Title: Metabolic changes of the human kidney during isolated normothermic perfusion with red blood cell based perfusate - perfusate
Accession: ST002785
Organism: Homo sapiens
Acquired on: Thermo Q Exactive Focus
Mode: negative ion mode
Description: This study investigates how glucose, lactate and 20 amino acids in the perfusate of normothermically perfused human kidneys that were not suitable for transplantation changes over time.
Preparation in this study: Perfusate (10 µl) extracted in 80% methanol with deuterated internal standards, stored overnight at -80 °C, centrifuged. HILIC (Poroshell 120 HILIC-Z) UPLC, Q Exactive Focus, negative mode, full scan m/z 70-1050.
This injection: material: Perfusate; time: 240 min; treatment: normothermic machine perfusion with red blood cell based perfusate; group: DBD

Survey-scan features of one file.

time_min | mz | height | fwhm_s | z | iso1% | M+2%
11.54 | 125.900 | 3.1e4 | 4 | - | - | -
11.55 | 368.040 | 6.7e4 | 9 | - | - | -
11.55 | 252.924 | 4.4e4 | 6 | - | - | -
11.55 | 252.039 | 4.3e4 | 9 | - | - | -
11.55 | 439.085 | 4.2e4 | 8 | - | - | -
11.55 | 272.883 | 3.8e4 | 5 | - | - | -
11.55 | 204.015 | 3.5e4 | 5 | - | - | -
11.55 | 203.019 | 3.1e4 | 8 | - | - | -
11.56 | 274.872 | 2.1e5 | 5 | - | - | -
11.56 | 315.041 | 8.4e4 | 25 | - | - | -
11.56 | 306.082 | 4.4e4 | 8 | - | - | -
11.56 | 175.946 | 3.9e4 | 7 | - | - | -
11.56 | 275.872 | 3.7e4 | 5 | - | - | -
11.56 | 111.947 | 3.6e4 | 34 | - | - | -
11.56 | 384.055 | 3.0e4 | 11 | - | - | -
11.56 | 216.928 | 8.9e4 | 7 | - | - | -
11.56 | 246.950 | 7.7e4 | 8 | - | - | -
11.56 | 291.108 | 5.9e4 | 4 | - | - | -
11.56 | 388.084 | 5.6e4 | 7 | - | - | -
11.56 | 314.880 | 5.1e4 | 4 | - | - | -
11.56 | 159.077 | 4.7e4 | 3 | - | - | -
11.56 | 178.884 | 4.3e4 | 7 | - | - | -
11.56 | 258.877 | 3.7e4 | 6 | - | - | -
11.57 | 254.913 | 2.8e5 | 5 | - | - | -
11.57 | 238.918 | 8.3e4 | 4 | - | - | -
11.57 | 159.965 | 4.5e4 | 10 | - | - | -
11.57 | 259.022 | 3.6e4 | 10 | - | - | -
11.57 | 463.066 | 3.4e4 | 5 | - | - | -
11.57 | 197.895 | 1.8e5 | 5 | - | - | -
11.57 | 292.923 | 1.1e5 | 5 | - | - | -
11.57 | 178.951 | 1.1e5 | 5 | - | - | -
11.57 | 389.050 | 6.4e4 | 4 | - | - | -
11.57 | 198.893 | 4.5e4 | 5 | - | - | -
11.57 | 203.916 | 4.0e4 | 5 | - | - | -
11.57 | 288.949 | 3.5e4 | 3 | - | - | -
11.58 | 158.962 | 3.6e4 | 5 | - | - | -
11.59 | 234.933 | 1.5e5 | 4 | - | - | -
11.59 | 386.039 | 1.2e5 | 6 | 1 | 15 | -
11.59 | 314.899 | 1.1e5 | 6 | - | - | -
11.59 | 181.900 | 4.8e4 | 6 | - | - | -
11.59 | 314.889 | 1.5e5 | 2 | - | - | -
11.59 | 140.986 | 5.1e4 | 10 | - | - | -
11.59 | 119.070 | 4.7e4 | 9 | - | - | -
11.59 | 207.014 | 3.7e4 | 6 | - | - | -
11.59 | 172.978 | 3.2e4 | 4 | - | - | -
11.59 | 392.891 | 3.1e4 | 3 | - | - | -
11.60 | 96.995 | 3.6e4 | 10 | - | - | -
11.60 | 541.053 | 6.5e4 | 2 | - | - | -
11.60 | 186.965 | 3.6e4 | 5 | - | - | -
11.61 | 370.910 | 1.7e5 | 4 | - | - | -
11.61 | 157.006 | 7.2e4 | 200 | - | - | -
11.61 | 276.886 | 3.1e4 | 1 | - | - | -
11.61 | 288.082 | 2.9e4 | 2 | - | - | -
11.62 | 505.987 | 3.2e4 | 3 | - | - | -
11.62 | 256.871 | 3.0e4 | 2 | - | - | -
11.63 | 123.902 | 9.3e4 | 30 | - | - | -
11.63 | 202.948 | 6.1e4 | 3 | - | - | -
11.63 | 294.915 | 1.7e5 | 6 | - | - | -
11.63 | 175.022 | 1.4e5 | 3 | - | - | -
11.64 | 134.866 | 4.3e4 | 3 | - | - | -
11.65 | 378.912 | 4.5e4 | 2 | - | - | -
11.65 | 274.937 | 7.8e4 | 5 | - | - | -
11.66 | 351.090 | 1.5e5 | 1 | - | - | -
11.66 | 76.979 | 1.4e5 | 3 | - | - | -
11.66 | 560.020 | 6.2e4 | 5 | - | - | -
11.66 | 534.070 | 2.7e5 | 7 | 1 | 34 | -
11.66 | 201.026 | 2.5e5 | 9 | - | - | -
11.66 | 78.956 | 1.2e5 | 6 | - | - | -
11.67 | 217.003 | 1.5e5 | 5 | - | - | -
11.67 | 314.889 | 1.2e5 | 3 | - | - | -
11.67 | 212.912 | 1.1e5 | 5 | - | - | -
11.67 | 450.901 | 6.9e4 | 2 | - | - | -
11.67 | 348.865 | 8.9e4 | 3 | - | - | -
11.68 | 679.123 | 1.3e5 | 5 | - | - | -
11.68 | 260.077 | 1.0e5 | 5 | - | - | -
11.69 | 663.852 | 1.4e5 | 11 | - | - | -
11.70 | 195.935 | 2.3e5 | 4 | - | - | -
11.70 | 624.859 | 2.8e5 | 7 | - | - | -
11.70 | 445.034 | 2.7e5 | 18 | - | - | -
11.70 | 467.362 | 1.6e5 | 5 | - | - | -
11.70 | 161.045 | 1.2e5 | 4 | - | - | -
11.70 | 446.027 | 1.1e5 | 4 | - | - | -
11.70 | 537.872 | 9.4e4 | 2 | - | - | -
11.71 | 149.009 | 2.0e5 | 12 | - | - | -
11.71 | 820.370 | 1.9e5 | 3 | - | - | -
11.71 | 450.845 | 1.5e5 | 15 | - | - | -
11.71 | 995.328 | 2.8e5 | 5 | - | - | -
11.71 | 360.949 | 2.0e5 | 5 | - | - | -
11.71 | 751.833 | 1.5e5 | 9 | - | - | -
11.72 | 731.892 | 1.8e5 | 3 | - | - | -
11.72 | 889.794 | 1.7e5 | 7 | - | - | -
11.72 | 194.029 | 1.4e5 | 2 | - | - | -
11.72 | 813.965 | 1.3e5 | 3 | - | - | -
11.72 | 615.368 | 9.7e4 | 3 | - | - | -
11.72 | 467.861 | 1.5e5 | 4 | - | - | -
11.73 | 174.908 | 2.8e5 | 3 | - | - | -
11.73 | 554.844 | 2.4e5 | 9 | 2 | 88 | -
11.73 | 724.827 | 2.2e5 | 11 | - | - | -
11.73 | 839.813 | 2.1e5 | 5 | - | - | -
11.73 | 133.014 | 1.7e5 | 23 | - | - | -
11.74 | 802.797 | 1.5e5 | 2 | - | - | -
11.74 | 642.825 | 1.5e5 | 2 | - | - | -
11.74 | 76.979 | 2.8e5 | 2 | - | - | -
11.74 | 467.047 | 1.3e5 | 8 | - | - | -
11.74 | 88.040 | 1.1e5 | 3 | - | - | -
11.75 | 158.939 | 2.4e5 | 23 | - | - | -
11.75 | 711.359 | 1.5e5 | 5 | - | - | -
11.75 | 118.998 | 9.0e4 | 3 | - | - | -
11.75 | 801.815 | 2.9e5 | 5 | - | - | -
11.75 | 466.863 | 2.6e5 | 7 | - | - | -
11.75 | 357.910 | 2.3e5 | 11 | - | - | -
11.75 | 568.840 | 2.2e5 | 11 | - | - | -
11.75 | 234.975 | 1.9e5 | 13 | - | - | -
11.75 | 758.765 | 9.5e4 | 4 | - | - | -
11.76 | 353.927 | 2.4e5 | 11 | - | - | -
11.76 | 202.987 | 2.2e5 | 8 | - | - | -
11.76 | 640.003 | 1.6e5 | 11 | - | - | -
11.76 | 935.892 | 1.5e5 | 15 | - | - | -
11.76 | 449.886 | 1.3e5 | 4 | - | - | -
11.76 | 902.750 | 1.3e5 | 3 | - | - | -
11.76 | 123.022 | 1.2e5 | 2 | - | - | -
11.76 | 625.855 | 2.7e5 | 11 | - | - | -
11.77 | 819.871 | 2.1e5 | 8 | 2 | 120 | -
11.77 | 133.050 | 9.2e4 | 2 | - | - | -
11.78 | 121.039 | 2.4e5 | 4 | - | - | -
11.78 | 548.844 | 2.0e5 | 5 | - | - | -
11.78 | 348.105 | 1.3e5 | 6 | - | - | -
11.78 | 86.974 | 2.7e5 | 7 | - | - | -
11.78 | 570.800 | 1.8e5 | 13 | - | - | -
11.78 | 643.324 | 1.7e5 | 5 | - | - | -
11.78 | 93.981 | 1.5e5 | 12 | - | - | -
11.79 | 193.026 | 2.6e5 | 15 | - | - | -
11.79 | 205.035 | 2.1e5 | 15 | - | - | -
11.79 | 626.837 | 2.1e5 | 10 | - | - | -
11.79 | 974.273 | 1.3e5 | 13 | - | - | -
11.79 | 70.419 | 1.2e5 | 13 | - | - | -
11.79 | 679.124 | 1.5e5 | 5 | - | - | -
11.79 | 890.778 | 1.4e5 | 3 | - | - | -
11.80 | 639.006 | 2.3e5 | 18 | - | - | -
11.80 | 111.009 | 1.7e5 | 6 | - | - | -
11.81 | 975.297 | 2.9e5 | 9 | - | - | -
11.82 | 76.979 | 2.8e5 | 4 | - | - | -
11.83 | 199.957 | 2.6e5 | 14 | - | - | -
11.83 | 813.964 | 1.3e5 | 7 | - | - | -
11.83 | 394.872 | 1.3e5 | 4 | - | - | -
11.83 | 467.047 | 1.2e5 | 2 | - | - | -
11.83 | 88.040 | 7.6e4 | 3 | - | - | -
11.83 | 412.847 | 1.2e5 | 7 | - | - | -
11.84 | 534.870 | 1.8e5 | 14 | - | - | -
11.84 | 584.976 | 1.4e5 | 9 | - | - | -
11.84 | 312.965 | 9.2e4 | 3 | - | - | -
11.84 | 118.998 | 7.5e4 | 4 | - | - | -
11.84 | 714.818 | 1.7e5 | 9 | - | - | -
11.85 | 320.062 | 1.6e5 | 9 | - | - | -
11.85 | 403.832 | 2.1e5 | 19 | - | - | -
11.86 | 91.031 | 8.1e4 | 2 | - | - | -
11.87 | 394.836 | 2.7e5 | 14 | - | - | -
11.87 | 393.877 | 2.0e5 | 17 | - | - | -
11.87 | 366.982 | 1.5e5 | 7 | - | - | -
11.87 | 268.938 | 1.3e5 | 8 | - | - | -
11.87 | 731.891 | 1.1e5 | 5 | - | - | -
11.87 | 130.087 | 1.0e5 | 8 | - | - | -
11.87 | 496.025 | 9.2e4 | 4 | - | - | -
11.87 | 564.837 | 8.0e4 | 2 | - | - | -
11.88 | 466.863 | 1.6e5 | 3 | - | - | -
11.88 | 186.929 | 1.5e5 | 7 | - | - | -
11.88 | 116.071 | 1.3e5 | 5 | - | - | -
11.88 | 446.027 | 1.1e5 | 4 | - | - | -
11.88 | 436.884 | 9.8e4 | 4 | - | - | -
11.88 | 252.944 | 1.5e5 | 11 | - | - | -
11.88 | 195.051 | 1.2e5 | 3 | - | - | -
11.88 | 465.041 | 9.3e4 | 3 | - | - | -
11.89 | 272.887 | 1.9e5 | 33 | - | - | -
11.89 | 227.201 | 1.3e5 | 21 | - | - | -
11.89 | 889.795 | 1.2e5 | 5 | - | - | -
11.89 | 294.890 | 9.1e4 | 9 | - | - | -
11.89 | 563.181 | 8.9e4 | 3 | - | - | -
11.89 | 84.009 | 7.1e4 | 3 | - | - | -
11.89 | 538.857 | 7.0e4 | 3 | - | - | -
11.90 | 162.893 | 1.6e5 | 13 | - | - | -
11.90 | 388.866 | 1.3e5 | 4 | - | - | -
11.90 | 234.975 | 1.6e5 | 9 | - | - | -
11.90 | 124.040 | 9.0e4 | 5 | - | - | -
11.90 | 300.928 | 6.1e4 | 6 | - | - | -
11.90 | 79.966 | 5.2e4 | 9 | - | - | -
11.91 | 342.938 | 2.4e5 | 10 | - | - | -
11.91 | 201.412 | 1.8e5 | 10 | - | - | -
11.91 | 166.975 | 1.0e5 | 3 | - | - | -
11.92 | 115.040 | 1.8e5 | 49 | - | - | -
11.92 | 626.836 | 1.3e5 | 2 | - | - | -
11.92 | 172.901 | 1.3e5 | 25 | - | - | -
11.92 | 394.872 | 1.0e5 | 7 | - | - | -
11.93 | 350.742 | 2.5e5 | 2 | - | - | -
11.93 | 103.003 | 9.8e4 | 10 | - | - | -
11.93 | 164.895 | 8.3e4 | 2 | - | - | -
11.93 | 727.791 | 5.3e4 | 3 | - | - | -
11.93 | 385.946 | 5.0e4 | 3 | - | - | -
11.94 | 284.267 | 1.4e5 | 44 | - | - | -
11.94 | 76.979 | 1.4e5 | 2 | - | - | -
11.94 | 713.836 | 9.5e4 | 6 | - | - | -
11.94 | 85.029 | 8.3e4 | 8 | - | - | -
11.94 | 138.013 | 1.2e5 | 3 | - | - | -
11.94 | 731.892 | 5.9e4 | 3 | - | - | -
11.94 | 820.370 | 5.0e4 | 2 | - | - | -
11.94 | 585.972 | 4.5e4 | 6 | - | - | -
11.95 | 349.098 | 5.8e4 | 6 | - | - | -
11.95 | 91.050 | 5.2e4 | 6 | - | - | -
11.95 | 91.031 | 1.0e5 | 5 | - | - | -
11.95 | 166.022 | 7.6e4 | 3 | - | - | -
11.95 | 714.818 | 6.2e4 | 3 | - | - | -
11.96 | 315.041 | 7.0e4 | 3 | - | - | -
11.96 | 131.071 | 5.7e4 | 2 | - | - | -
11.96 | 217.002 | 1.3e5 | 26 | - | - | -
11.96 | 159.893 | 1.1e5 | 7 | - | - | -
11.96 | 161.045 | 1.1e5 | 8 | - | - | -
11.97 | 156.893 | 1.9e5 | 7 | - | - | -
11.97 | 76.979 | 1.1e5 | 1 | - | - | -
11.98 | 351.090 | 1.1e5 | 3 | - | - | -
11.98 | 129.092 | 9.1e4 | 11 | - | - | -
11.98 | 115.003 | 5.2e4 | 22 | - | - | -
11.99 | 171.139 | 1.1e5 | 4 | - | - | -
11.99 | 294.998 | 8.6e4 | 9 | - | - | -
11.99 | 182.093 | 8.5e4 | 3 | - | - | -
11.99 | 484.025 | 7.0e4 | 3 | - | - | -
11.99 | 164.895 | 5.8e4 | 3 | - | - | -
11.99 | 135.045 | 4.2e4 | 2 | - | - | -
12.00 | 196.914 | 1.6e5 | 18 | - | - | -
12.00 | 233.154 | 1.3e5 | 45 | - | - | -
12.00 | 366.044 | 6.5e4 | 6 | - | - | -
12.00 | 394.882 | 3.5e4 | 7 | - | - | -
12.00 | 270.003 | 8.4e4 | 16 | - | - | -
12.00 | 311.352 | 5.3e4 | 13 | - | - | -
12.00 | 128.951 | 4.9e4 | 18 | - | - | -
12.00 | 394.857 | 3.5e4 | 4 | - | - | -
12.01 | 234.379 | 5.9e4 | 2 | - | - | -
12.01 | 123.022 | 1.1e5 | 12 | - | - | -
12.01 | 96.960 | 6.4e4 | 17 | - | - | -
12.01 | 119.000 | 5.2e4 | 8 | - | - | -
12.01 | 122.023 | 4.8e4 | 4 | - | - | -
12.01 | 612.757 | 4.4e4 | 9 | - | - | -
12.02 | 171.103 | 8.5e4 | 6 | - | - | -
12.02 | 254.370 | 5.6e4 | 6 | - | - | -
12.02 | 139.081 | 3.8e4 | 2 | - | - | -
12.02 | 115.007 | 2.9e5 | 6 | - | - | -
12.02 | 156.894 | 1.5e5 | 12 | - | - | -
12.02 | 193.911 | 1.1e5 | 9 | - | - | -
12.03 | 258.944 | 6.1e4 | 5 | - | - | -
12.03 | 373.905 | 3.7e4 | 3 | - | - | -
12.03 | 351.099 | 1.1e5 | 11 | - | - | -
12.03 | 157.087 | 6.1e4 | 5 | - | - | -
12.03 | 119.070 | 4.3e4 | 5 | - | - | -
12.03 | 104.035 | 3.3e4 | 7 | - | - | -
12.04 | 436.883 | 4.2e4 | 2 | - | - | -
12.04 | 302.836 | 4.1e4 | 4 | - | - | -
12.04 | 306.875 | 1.6e5 | 12 | - | - | -
12.04 | 194.409 | 1.2e5 | 15 | - | - | -
12.04 | 101.024 | 1.1e5 | 23 | - | - | -
12.04 | 171.139 | 9.4e4 | 2 | - | - | -
12.04 | 393.856 | 8.6e4 | 11 | - | - | -
12.04 | 205.034 | 5.8e4 | 3 | - | - | -
12.05 | 307.876 | 1.6e5 | 12 | - | - | -
12.05 | 481.839 | 6.3e4 | 5 | - | - | -
12.05 | 446.027 | 5.8e4 | 3 | - | - | -
12.06 | 84.009 | 1.1e5 | 7 | - | - | -
12.06 | 897.782 | 3.7e4 | 7 | - | - | -
12.06 | 350.751 | 6.1e4 | 4 | - | - | -
12.07 | 175.005 | 1.3e5 | 5 | - | - | -
12.07 | 348.104 | 8.7e4 | 6 | - | - | -
12.07 | 351.090 | 7.0e4 | 3 | - | - | -
12.07 | 760.936 | 3.6e4 | 3 | - | - | -
12.07 | 162.982 | 7.0e4 | 24 | - | - | -
12.07 | 329.030 | 5.9e4 | 1 | - | - | -
12.07 | 160.893 | 3.8e4 | 2 | - | - | -
12.07 | 349.099 | 3.6e4 | 2 | - | - | -
12.08 | 76.979 | 1.0e5 | 10 | - | - | -
12.08 | 809.803 | 6.9e4 | 7 | - | - | -
12.08 | 219.175 | 5.7e4 | 6 | - | - | -
12.08 | 166.023 | 5.0e4 | 6 | - | - | -
12.08 | 87.045 | 4.8e4 | 12 | - | - | -
12.08 | 935.890 | 3.0e4 | 2 | - | - | -
12.08 | 332.083 | 1.4e5 | 29 | - | - | -
12.08 | 306.376 | 1.3e5 | 8 | - | - | -
12.08 | 250.145 | 6.6e4 | 4 | - | - | -
12.08 | 394.872 | 5.0e4 | 5 | - | - | -
12.08 | 366.044 | 4.9e4 | 10 | - | - | -
12.08 | 96.976 | 3.7e4 | 6 | - | - | -
12.09 | 633.843 | 9.1e4 | 9 | - | - | -
12.09 | 79.957 | 5.0e4 | 6 | - | - | -
12.09 | 139.081 | 4.9e4 | 6 | - | - | -
12.09 | 171.139 | 9.5e4 | 5 | - | - | -
12.09 | 916.760 | 7.3e4 | 5 | - | - | -
12.09 | 149.072 | 6.5e4 | 9 | - | - | -
12.09 | 195.051 | 5.6e4 | 6 | - | - | -
12.09 | 122.025 | 3.9e4 | 7 | - | - | -
12.11 | 127.001 | 6.2e4 | 3 | - | - | -
12.11 | 134.865 | 3.0e4 | 7 | - | - | -
12.11 | 414.980 | 2.7e5 | 13 | 1 | 12 | -
12.11 | 240.020 | 1.2e5 | 12 | - | - | -
12.11 | 140.011 | 6.4e4 | 2 | - | - | -
12.12 | 350.739 | 8.2e4 | 3 | - | - | -
12.12 | 426.020 | 5.6e4 | 3 | - | - | -
12.12 | 172.958 | 7.2e4 | 2 | - | - | -
12.12 | 168.050 | 7.1e4 | 4 | - | - | -
12.12 | 565.843 | 6.3e4 | 9 | - | - | -
12.12 | 131.071 | 5.3e4 | 21 | - | - | -
12.12 | 120.012 | 5.3e4 | 7 | - | - | -
12.12 | 153.992 | 4.2e4 | 5 | - | - | -
12.12 | 373.905 | 3.1e4 | 3 | - | - | -
12.13 | 149.009 | 5.2e4 | 2 | - | - | -
12.13 | 149.109 | 3.3e4 | 2 | - | - | -
12.14 | 740.801 | 1.7e5 | 14 | - | - | -
12.14 | 91.031 | 6.9e4 | 4 | - | - | -
12.14 | 250.145 | 5.9e4 | 19 | - | - | -
12.14 | 828.781 | 5.5e4 | 6 | - | - | -
12.14 | 149.072 | 5.5e4 | 3 | - | - | -
12.14 | 327.839 | 5.1e4 | 3 | - | - | -
12.14 | 79.957 | 4.7e4 | 2 | - | - | -
12.15 | 721.824 | 8.4e4 | 9 | - | - | -
12.15 | 157.087 | 5.3e4 | 7 | - | - | -
12.15 | 111.020 | 4.8e4 | 16 | - | - | -
12.15 | 430.832 | 4.7e4 | 15 | - | - | -
12.15 | 117.056 | 3.8e4 | 18 | - | - | -
12.15 | 557.835 | 3.6e4 | 3 | - | - | -
12.15 | 444.796 | 3.3e4 | 6 | - | - | -
12.15 | 241.012 | 1.5e5 | 14 | - | - | -
12.15 | 272.879 | 3.9e4 | 11 | - | - | -
12.16 | 187.107 | 6.9e4 | 3 | - | - | -
12.16 | 151.051 | 4.1e4 | 2 | - | - | -
12.16 | 570.800 | 3.0e4 | 4 | - | - | -
12.17 | 125.900 | 3.4e4 | 4 | - | - | -
12.17 | 452.936 | 6.2e4 | 5 | - | - | -
12.17 | 465.068 | 3.8e4 | 7 | - | - | -
12.17 | 280.389 | 3.0e4 | 2 | - | - | -
12.18 | 213.916 | 1.7e5 | 15 | - | - | -
12.18 | 566.839 | 1.1e5 | 15 | - | - | -
12.18 | 193.026 | 6.8e4 | 7 | - | - | -
12.18 | 79.957 | 4.4e4 | 2 | - | - | -
12.18 | 149.009 | 4.3e4 | 3 | - | - | -
12.18 | 161.108 | 3.9e4 | 4 | - | - | -
12.19 | 276.972 | 1.1e5 | 10 | - | - | -
12.19 | 98.967 | 5.1e4 | 18 | - | - | -
12.19 | 140.012 | 8.4e4 | 11 | - | - | -
12.19 | 187.107 | 6.9e4 | 2 | - | - | -
12.19 | 351.096 | 6.5e4 | 2 | - | - | -
12.19 | 176.935 | 6.5e4 | 10 | - | - | -
12.19 | 486.854 | 5.2e4 | 13 | - | - | -
12.19 | 177.964 | 5.0e4 | 2 | - | - | -
12.19 | 119.069 | 4.9e4 | 17 | - | - | -
12.19 | 125.900 | 4.6e4 | 2 | - | - | -
12.19 | 253.217 | 3.4e4 | 3 | - | - | -
12.20 | 233.880 | 3.2e4 | 2 | - | - | -
12.20 | 151.040 | 3.0e4 | 8 | - | - | -
12.20 | 287.082 | 2.0e5 | 29 | - | - | -
12.20 | 652.822 | 6.4e4 | 9 | - | - | -
12.20 | 501.001 | 4.8e4 | 12 | - | - | -
12.20 | 95.986 | 4.1e4 | 13 | - | - | -
12.20 | 325.184 | 3.0e4 | 6 | - | - | -
12.21 | 172.958 | 6.1e4 | 6 | - | - | -
12.21 | 583.818 | 4.1e4 | 6 | - | - | -
12.21 | 294.903 | 4.0e4 | 6 | - | - | -
12.21 | 534.070 | 3.6e4 | 5 | - | - | -
12.21 | 113.024 | 3.4e4 | 8 | - | - | -
12.22 | 156.893 | 9.0e4 | 8 | - | - | -
12.22 | 91.031 | 8.0e4 | 7 | - | - | -
12.22 | 111.947 | 7.4e4 | 21 | - | - | -
12.22 | 778.756 | 5.9e4 | 9 | - | - | -
12.22 | 329.030 | 4.2e4 | 13 | - | - | -
12.22 | 199.170 | 6.7e4 | 7 | - | - | -
12.22 | 349.098 | 6.2e4 | 3 | - | - | -
12.22 | 675.960 | 5.8e4 | 13 | - | - | -
12.22 | 446.027 | 4.2e4 | 11 | - | - | -
12.22 | 759.780 | 3.5e4 | 6 | - | - | -
12.23 | 187.107 | 8.1e4 | 5 | - | - | -
12.23 | 149.109 | 3.0e4 | 2 | - | - | -
12.23 | 157.043 | 6.6e4 | 14 | - | - | -
12.23 | 351.093 | 5.2e4 | 7 | - | - | -
12.23 | 476.858 | 3.0e4 | 3 | - | - | -
12.24 | 274.931 | 1.6e5 | 14 | - | - | -
12.24 | 76.979 | 5.7e4 | 2 | - | - | -
12.24 | 164.011 | 5.2e4 | 5 | - | - | -
12.24 | 236.971 | 4.0e4 | 5 | - | - | -
12.24 | 499.998 | 2.9e5 | 14 | - | - | -
12.24 | 602.796 | 2.4e5 | 11 | - | - | -
12.24 | 118.051 | 3.1e4 | 7 | - | - | -
12.25 | 192.957 | 2.2e5 | 13 | - | - | -
12.25 | 194.946 | 8.7e4 | 11 | - | - | -
12.25 | 311.892 | 6.7e4 | 7 | - | - | -
12.25 | 296.873 | 3.5e4 | 7 | - | - | -
12.25 | 464.788 | 1.6e5 | 8 | - | - | -
12.25 | 408.866 | 7.1e4 | 9 | - | - | -
12.25 | 640.751 | 6.7e4 | 9 | - | - | -
12.25 | 153.992 | 3.5e4 | 9 | - | - | -
12.25 | 816.712 | 3.2e4 | 3 | - | - | -
12.26 | 250.868 | 9.7e4 | 11 | - | - | -
12.26 | 348.845 | 5.2e4 | 11 | - | - | -
12.26 | 501.995 | 4.8e4 | 3 | - | - | -
12.26 | 430.298 | 4.5e4 | 11 | - | - | -
12.27 | 290.889 | 2.0e5 | 12 | - | - | -
12.27 | 386.034 | 5.5e4 | 14 | - | - | -
12.27 | 177.964 | 4.4e4 | 2 | - | - | -
